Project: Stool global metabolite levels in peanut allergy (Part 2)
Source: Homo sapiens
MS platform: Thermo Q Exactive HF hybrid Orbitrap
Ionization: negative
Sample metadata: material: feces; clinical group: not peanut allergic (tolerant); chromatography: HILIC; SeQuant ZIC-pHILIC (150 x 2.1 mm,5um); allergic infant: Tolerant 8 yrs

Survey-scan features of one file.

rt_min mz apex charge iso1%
0.12 123.056 8.4e4 - -
0.12 140.071 8.1e4 - -
0.12 154.050 7.4e4 - -
0.12 137.035 7.3e4 - -
0.12 241.217 7.3e4 - -
0.12 145.098 7.0e4 - -
0.12 95.024 6.9e4 - -
0.12 181.071 6.9e4 - -
0.12 104.999 6.5e4 - -
0.12 118.050 6.5e4 - -
0.12 159.066 6.5e4 - -
0.12 297.243 6.4e4 - -
0.12 133.086 6.3e4 - -
0.12 250.145 6.3e4 - -
0.12 113.035 6.1e4 - -
0.12 151.051 6.1e4 - -
0.12 139.051 5.9e4 - -
0.12 149.060 5.9e4 - -
0.12 134.047 5.8e4 - -
0.12 116.934 5.7e4 - -
0.12 152.082 5.6e4 - -
0.12 142.087 5.5e4 - -
0.12 137.104 5.5e4 - -
0.12 184.061 5.4e4 - -
0.12 158.060 5.2e4 - -
0.12 72.008 5.0e4 - -
0.12 167.082 4.9e4 - -
0.12 162.055 4.9e4 - -
0.12 96.008 4.9e4 - -
0.12 121.040 4.8e4 - -
0.12 164.035 4.5e4 - -
0.12 150.001 4.5e4 - -
0.12 127.051 4.5e4 - -
0.12 199.097 4.4e4 - -
0.12 166.050 4.3e4 - -
0.12 172.097 4.2e4 - -
0.12 151.061 4.1e4 - -
0.12 185.154 4.1e4 - -
0.12 154.087 4.1e4 - -
0.12 149.024 4.0e4 - -
